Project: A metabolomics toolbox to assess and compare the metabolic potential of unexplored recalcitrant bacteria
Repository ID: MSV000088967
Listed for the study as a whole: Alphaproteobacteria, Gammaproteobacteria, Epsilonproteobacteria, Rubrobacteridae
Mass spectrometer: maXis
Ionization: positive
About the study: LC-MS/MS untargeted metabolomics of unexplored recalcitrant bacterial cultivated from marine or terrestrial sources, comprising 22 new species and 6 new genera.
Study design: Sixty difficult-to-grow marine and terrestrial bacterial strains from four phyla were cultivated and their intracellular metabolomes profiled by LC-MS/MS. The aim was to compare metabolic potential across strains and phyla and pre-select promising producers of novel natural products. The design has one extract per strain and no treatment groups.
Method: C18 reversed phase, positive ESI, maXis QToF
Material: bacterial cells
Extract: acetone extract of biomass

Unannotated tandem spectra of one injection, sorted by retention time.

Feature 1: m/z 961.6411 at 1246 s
m/z | intensity
--- | ---
309.2792 | 2
377.2413 | 1
959.6255 | 2
961.6406 | 100

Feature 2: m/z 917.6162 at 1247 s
m/z | intensity
--- | ---
309.2803 | 2
915.5991 | 2
917.6155 | 100

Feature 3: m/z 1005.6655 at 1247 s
m/z | intensity
--- | ---
309.2794 | 3
887.5666 | 3
1003.6602 | 3
1005.6681 | 100

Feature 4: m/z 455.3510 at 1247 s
m/z | intensity
--- | ---
301.1418 | 4
413.2670 | 25
414.2702 | 8
453.3344 | 11
455.3505 | 100

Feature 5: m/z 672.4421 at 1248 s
m/z | intensity
--- | ---
199.1340 | 1
309.2800 | 3
310.2814 | 1
637.4039 | 2
637.9040 | 2
669.9182 | 2
670.4247 | 4
670.9255 | 3
672.4415 | 100

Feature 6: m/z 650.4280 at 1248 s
m/z | intensity
--- | ---
199.1331 | 1
309.2799 | 3
615.3904 | 2
615.8927 | 2
647.9064 | 2
648.4131 | 2
648.9143 | 3
650.4291 | 100

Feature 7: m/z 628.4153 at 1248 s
m/z | intensity
--- | ---
199.1332 | 1
239.1664 | 1
309.2785 | 2
310.2819 | 1
593.3776 | 2
593.8779 | 2
625.8954 | 2
626.3987 | 4
626.8995 | 2
628.4155 | 100

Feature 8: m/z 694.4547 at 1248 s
m/z | intensity
--- | ---
199.1336 | 2
239.1638 | 1
309.2798 | 4
310.2823 | 1
659.4169 | 2
659.9207 | 1
691.9295 | 1
692.4357 | 3
692.9395 | 3
694.4545 | 100

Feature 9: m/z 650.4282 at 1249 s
m/z | intensity
--- | ---
199.1337 | 2
239.1654 | 1
309.2794 | 3
310.2818 | 1
615.3921 | 2
615.8948 | 1
647.9085 | 1
648.4128 | 3
648.9119 | 2
650.4290 | 100

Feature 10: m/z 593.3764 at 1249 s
m/z | intensity
--- | ---
109.1017 | 1
199.1327 | 4
309.2791 | 3
310.2839 | 1
591.3853 | 1
593.3771 | 100

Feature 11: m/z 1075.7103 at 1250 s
m/z | intensity
--- | ---
793.4545 | 3
794.4562 | 1
865.4763 | 1
903.6008 | 2
904.5992 | 1
1073.7157 | 4
1075.7113 | 100

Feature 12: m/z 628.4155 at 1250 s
m/z | intensity
--- | ---
199.1332 | 1
309.2806 | 3
593.3785 | 2
625.8980 | 1
626.3972 | 2
626.9032 | 2
628.4156 | 100

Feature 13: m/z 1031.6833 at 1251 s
m/z | intensity
--- | ---
283.2635 | 1
749.4291 | 2
750.4331 | 1
821.4492 | 1
859.5741 | 1
1029.6864 | 3
1031.6859 | 100

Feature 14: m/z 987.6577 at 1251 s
m/z | intensity
--- | ---
199.1337 | 1
230.1403 | 1
283.2635 | 1
705.4065 | 1
985.6472 | 2
987.6577 | 100

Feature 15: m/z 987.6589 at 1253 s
m/z | intensity
--- | ---
283.2636 | 1
310.2832 | 1
705.3990 | 1
985.6538 | 2
987.6578 | 100

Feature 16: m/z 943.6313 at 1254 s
m/z | intensity
--- | ---
230.1386 | 1
283.2634 | 1
661.3757 | 1
941.6526 | 2
943.6326 | 100

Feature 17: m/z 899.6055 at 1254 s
m/z | intensity
--- | ---
230.1385 | 1
429.3332 | 1
694.4559 | 2
694.9554 | 1
897.6016 | 1
899.6075 | 100

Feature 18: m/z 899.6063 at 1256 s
m/z | intensity
--- | ---
283.2645 | 1
311.2964 | 1
694.4598 | 1
833.5568 | 1
897.5942 | 1
897.6178 | 1
899.6062 | 100

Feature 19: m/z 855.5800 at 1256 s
m/z | intensity
--- | ---
226.9520 | 1
650.4322 | 2
650.9282 | 2
853.5656 | 1
855.5795 | 100

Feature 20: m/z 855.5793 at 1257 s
m/z | intensity
--- | ---
90.9770 | 2
158.9651 | 1
226.9515 | 3
311.2945 | 2
615.4242 | 1
651.3997 | 2
853.5711 | 1
855.5805 | 100

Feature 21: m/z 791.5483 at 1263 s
m/z | intensity
--- | ---
789.5334 | 2
791.5486 | 100

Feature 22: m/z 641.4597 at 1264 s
m/z | intensity
--- | ---
309.2793 | 1
564.8514 | 2
565.3557 | 1
577.3653 | 1
577.8666 | 1
606.4000 | 2
606.9079 | 1
639.4062 | 3
639.9037 | 3
641.4593 | 100

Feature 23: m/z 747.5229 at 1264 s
m/z | intensity
--- | ---
463.2513 | 1
745.5052 | 1
747.5229 | 100

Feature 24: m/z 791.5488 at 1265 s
m/z | intensity
--- | ---
507.2771 | 1
789.5331 | 1
791.5484 | 100

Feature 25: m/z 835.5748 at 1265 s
m/z | intensity
--- | ---
551.3021 | 1
833.5594 | 3
835.5744 | 100

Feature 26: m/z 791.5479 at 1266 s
m/z | intensity
--- | ---
507.2765 | 1
789.5287 | 1
791.5481 | 100

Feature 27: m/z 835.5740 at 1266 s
m/z | intensity
--- | ---
551.3030 | 1
833.5588 | 2
835.5748 | 100

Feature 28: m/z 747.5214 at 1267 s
m/z | intensity
--- | ---
463.2487 | 1
745.4902 | 2
747.5223 | 100

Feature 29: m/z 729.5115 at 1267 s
m/z | intensity
--- | ---
419.2248 | 1
694.4472 | 1
729.5115 | 100

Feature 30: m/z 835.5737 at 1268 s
m/z | intensity
--- | ---
551.3039 | 1
833.5513 | 1
835.5748 | 100

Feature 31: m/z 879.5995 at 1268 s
m/z | intensity
--- | ---
595.3287 | 1
877.5833 | 2
879.5999 | 100

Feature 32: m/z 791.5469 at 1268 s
m/z | intensity
--- | ---
507.2767 | 1
789.5161 | 3
791.5488 | 100

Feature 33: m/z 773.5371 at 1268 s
m/z | intensity
--- | ---
226.9521 | 1
463.2506 | 1
773.5386 | 100

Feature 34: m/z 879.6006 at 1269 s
m/z | intensity
--- | ---
595.3295 | 1
877.5794 | 2
879.6010 | 100

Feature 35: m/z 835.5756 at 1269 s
m/z | intensity
--- | ---
551.3033 | 1
833.5407 | 4
835.5739 | 100

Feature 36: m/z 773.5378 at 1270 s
m/z | intensity
--- | ---
463.2516 | 1
738.4749 | 1
773.5376 | 100

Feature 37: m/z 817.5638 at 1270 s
m/z | intensity
--- | ---
507.2764 | 1
747.5209 | 1
817.5634 | 100

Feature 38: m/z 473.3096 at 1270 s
m/z | intensity
--- | ---
311.2948 | 1
473.3077 | 100

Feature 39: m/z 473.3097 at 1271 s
m/z | intensity
--- | ---
311.2950 | 1
473.3086 | 100

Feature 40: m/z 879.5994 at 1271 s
m/z | intensity
--- | ---
595.3303 | 1
877.5688 | 4
879.6008 | 100
